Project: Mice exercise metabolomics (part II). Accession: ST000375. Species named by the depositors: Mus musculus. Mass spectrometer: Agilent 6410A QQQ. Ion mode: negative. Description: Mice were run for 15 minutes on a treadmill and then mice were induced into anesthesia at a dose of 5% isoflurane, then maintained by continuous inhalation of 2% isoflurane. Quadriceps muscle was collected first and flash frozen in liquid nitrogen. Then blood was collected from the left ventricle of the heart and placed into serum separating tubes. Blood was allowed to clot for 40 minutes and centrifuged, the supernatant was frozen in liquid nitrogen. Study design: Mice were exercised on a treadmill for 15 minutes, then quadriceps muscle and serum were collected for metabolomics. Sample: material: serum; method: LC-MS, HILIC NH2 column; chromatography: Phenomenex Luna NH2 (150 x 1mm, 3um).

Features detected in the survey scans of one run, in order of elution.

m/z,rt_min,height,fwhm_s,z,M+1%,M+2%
339.036,15.93,8.0e2,10,-,-,-
209.938,15.95,1.7e3,7,-,-,-
195.908,15.95,1.4e3,11,-,-,-
255.828,15.95,1.2e3,22,-,-,-
144.072,15.95,9.1e2,8,-,-,-
128.037,15.95,8.5e2,7,-,-,-
193.058,15.95,7.2e2,25,-,-,-
161.845,15.96,1.6e3,9,-,-,-
59.017,15.96,1.1e3,10,-,-,-
144.069,15.96,1.1e3,8,-,-,-
198.956,15.96,9.0e2,8,-,-,-
219.089,15.96,8.6e2,11,-,-,-
233.103,15.96,8.0e2,12,-,-,-
261.131,15.96,7.8e2,6,-,-,-
195.037,15.96,7.2e2,13,-,-,-
344.009,15.96,7.1e2,7,-,-,-
187.028,15.98,1.3e3,4,-,-,-
261.064,15.98,1.1e3,6,-,-,-
297.827,15.98,1.0e3,6,-,-,-
176.901,15.98,1.0e3,6,-,-,-
211.936,15.98,7.2e2,10,-,-,-
259.926,15.98,7.1e2,19,-,-,-
288.974,16.00,2.5e3,11,-,-,-
325.168,16.00,1.6e3,12,-,-,-
487.292,16.00,1.6e3,28,-,-,-
248.052,16.00,8.7e2,10,-,-,-
211.060,16.01,2.3e3,7,-,-,-
143.112,16.01,1.3e3,10,-,-,-
161.048,16.01,1.3e3,5,-,-,-
215.131,16.01,1.1e3,7,-,-,-
257.928,16.01,1.1e3,16,-,-,-
145.055,16.01,1.0e3,4,-,-,-
205.041,16.03,2.7e3,5,-,-,-
141.021,16.03,9.0e2,6,-,-,-
173.964,16.05,7.8e2,6,-,-,-
714.125,16.05,7.6e2,10,-,-,-
131.038,16.05,7.1e2,6,-,-,-
1040.041,16.06,8.9e2,27,-,-,-
154.962,16.10,2.6e3,12,-,-,-
257.834,16.10,9.9e2,6,-,-,-
336.910,16.10,9.8e2,5,-,-,-
718.094,16.10,9.6e2,7,-,-,-
663.090,16.10,8.2e2,9,-,-,-
195.822,16.11,2.5e3,13,-,-,-
160.856,16.11,1.7e3,11,-,-,-
433.308,16.11,1.1e3,6,-,-,-
540.061,16.11,1.1e3,17,-,-,-
594.073,16.11,8.2e2,9,-,-,-
136.905,16.13,1.7e3,12,-,-,-
136.948,16.13,9.7e2,5,-,-,-
367.100,16.13,8.6e2,9,-,-,-
353.085,16.13,8.3e2,9,-,-,-
195.826,16.15,2.2e3,9,-,-,-
198.970,16.15,1.9e3,9,-,-,-
199.819,16.15,1.9e3,11,-,-,-
131.006,16.15,8.2e2,6,-,-,-
192.989,16.15,7.1e2,4,-,-,-
99.022,16.16,1.6e3,10,-,-,-
285.111,16.16,1.1e3,19,-,-,-
188.996,16.16,1.0e3,6,-,-,-
283.279,16.18,1.8e3,11,-,-,-
241.015,16.18,1.0e3,13,-,-,-
74.037,16.20,1.2e3,9,-,-,-
143.121,16.20,1.0e3,11,-,-,-
489.283,16.20,9.3e2,14,-,-,-
705.996,16.20,7.1e2,45,-,-,-
159.021,16.21,2.7e3,7,-,-,-
199.816,16.21,1.2e3,7,-,-,-
162.848,16.21,1.0e3,8,-,-,-
278.054,16.23,2.5e3,9,-,-,-
190.987,16.23,2.0e3,10,-,-,-
87.022,16.23,1.0e3,9,-,-,-
318.990,16.23,9.0e2,9,-,-,-
141.030,16.23,7.8e2,12,-,-,-
174.982,16.25,2.2e3,6,-,-,-
310.004,16.25,2.2e3,6,-,-,-
198.966,16.25,1.7e3,8,-,-,-
724.064,16.25,9.9e2,8,1,40,-
607.064,16.26,2.4e3,6,-,-,-
238.001,16.26,2.1e3,7,-,-,-
680.116,16.26,1.7e3,8,1,27,-
464.958,16.26,1.7e3,4,-,-,-
311.009,16.26,1.7e3,8,-,-,-
348.039,16.26,1.5e3,6,-,-,-
367.093,16.26,1.2e3,9,-,-,-
726.122,16.26,9.8e2,6,-,-,-
223.058,16.28,2.0e3,6,-,-,-
564.060,16.28,2.0e3,7,1,24,-
407.021,16.28,9.7e2,6,-,-,-
728.133,16.28,8.9e2,9,-,-,-
388.978,16.30,2.8e3,8,-,-,-
698.124,16.30,1.3e3,9,-,-,-
176.057,16.30,1.1e3,14,-,-,-
375.041,16.30,7.6e2,5,-,-,-
736.071,16.30,7.3e2,5,-,-,-
364.049,16.31,1.7e3,5,-,-,-
256.248,16.31,9.3e2,7,-,-,-
653.032,16.33,1.7e3,7,-,-,-
136.944,16.33,8.7e2,9,-,-,-
424.010,16.33,7.1e2,7,-,-,-
134.898,16.36,2.7e3,7,-,-,-
328.947,16.36,2.2e3,7,-,-,-
595.024,16.36,2.1e3,7,-,-,-
467.020,16.36,2.0e3,6,-,-,-
537.016,16.36,1.5e3,7,-,-,-
484.950,16.36,1.2e3,6,-,-,-
250.985,16.36,9.2e2,7,-,-,-
117.022,16.38,2.4e3,6,-,-,-
442.987,16.38,1.7e3,5,-,-,-
115.079,16.38,1.1e3,7,-,-,-
466.936,16.38,9.0e2,4,-,-,-
888.124,16.38,8.6e2,20,1,58,-
523.001,16.38,8.1e2,11,-,-,-
1014.166,16.38,7.9e2,11,1,47,-
792.138,16.40,1.5e3,19,1,37,-
1000.125,16.40,1.1e3,7,-,-,-
502.953,16.40,1.0e3,7,-,-,-
538.977,16.40,9.3e2,10,-,-,-
994.115,16.40,7.6e2,6,-,-,-
464.996,16.41,1.7e3,10,-,-,-
625.031,16.41,1.1e3,5,-,-,-
346.058,16.41,8.9e2,8,-,-,-
176.050,16.41,8.8e2,7,-,-,-
461.268,16.41,7.5e2,6,-,-,-
491.017,16.43,2.8e3,4,-,-,-
73.033,16.43,2.1e3,14,-,-,-
454.987,16.43,1.9e3,10,-,-,-
511.025,16.43,1.9e3,10,-,-,-
822.107,16.43,1.7e3,15,-,-,-
958.972,16.43,1.4e3,87,-,-,-
136.894,16.43,1.0e3,6,-,-,-
197.809,16.43,9.9e2,6,-,-,-
683.043,16.43,9.6e2,5,-,-,-
392.582,16.45,1.9e3,10,-,-,-
512.991,16.45,1.7e3,7,-,-,-
713.050,16.45,1.6e3,6,-,-,-
379.031,16.45,1.5e3,9,-,-,-
495.063,16.45,1.4e3,6,-,-,-
743.060,16.45,1.1e3,6,-,-,-
1082.143,16.45,9.9e2,7,-,-,-
438.043,16.45,8.7e2,8,-,-,-
474.038,16.45,8.2e2,7,-,-,-
194.913,16.45,8.0e2,12,-,-,-
462.053,16.46,2.0e3,8,-,-,-
271.035,16.46,2.0e3,9,-,-,-
1088.141,16.46,1.1e3,9,1,35,-
553.010,16.46,9.5e2,5,-,-,-
468.045,16.46,8.2e2,9,-,-,-
282.978,16.46,7.9e2,9,-,-,-
801.066,16.48,1.3e3,7,-,-,-
414.986,16.48,1.1e3,13,-,-,-
555.087,16.50,2.7e3,8,-,-,-
318.988,16.50,2.4e3,8,-,-,-
117.027,16.50,2.3e3,5,-,-,-
831.075,16.50,2.3e3,7,1,27,-
267.044,16.50,1.9e3,5,-,-,-
609.034,16.50,1.5e3,6,-,-,-
300.990,16.50,1.2e3,7,-,-,-
862.121,16.50,9.9e2,13,-,-,-
696.111,16.51,2.6e3,10,1,30,-
497.062,16.51,2.5e3,5,-,-,-
556.055,16.51,2.3e3,10,-,-,-
714.122,16.51,2.3e3,11,1,58,22
134.904,16.51,2.2e3,10,-,-,-
505.045,16.51,1.8e3,9,-,-,-
861.085,16.51,1.6e3,7,-,-,-
573.028,16.51,1.3e3,7,-,-,-
880.025,16.51,8.6e2,60,-,-,-
209.023,16.51,7.5e2,13,-,-,-
367.019,16.55,2.7e3,9,-,-,-
601.059,16.55,2.7e3,7,1,22,-
363.016,16.55,2.4e3,7,-,-,-
389.981,16.55,1.3e3,13,-,-,-
328.983,16.55,9.6e2,6,-,-,-
208.072,16.55,8.9e2,15,-,-,-
745.139,16.55,8.9e2,7,-,-,-
639.030,16.55,8.7e2,7,-,-,-
368.065,16.56,2.2e3,10,-,-,-
375.001,16.56,1.4e3,11,-,-,-
311.996,16.56,1.2e3,8,-,-,-
416.968,16.56,1.2e3,7,-,-,-
669.013,16.56,1.1e3,7,-,-,-
330.993,16.56,8.7e2,11,-,-,-
800.146,16.56,7.9e2,13,1,47,-
904.098,16.58,2.2e3,7,1,33,17
466.952,16.58,7.9e2,9,-,-,-
157.128,16.60,1.8e3,8,-,-,-
216.914,16.60,1.4e3,7,-,-,-
173.009,16.60,8.5e2,8,-,-,-
145.017,16.61,2.1e3,9,-,-,-
453.087,16.63,1.1e3,9,-,-,-
389.973,16.63,1.1e3,5,-,-,-
712.105,16.63,1.1e3,9,-,-,-
290.957,16.65,2.8e3,7,-,-,-
365.937,16.65,1.9e3,6,-,-,-
405.038,16.65,1.3e3,5,-,-,-
117.023,16.66,1.7e3,24,-,-,-
454.103,16.66,1.2e3,7,-,-,-
419.051,16.66,9.9e2,6,-,-,-
258.925,16.68,2.6e3,8,-,-,-
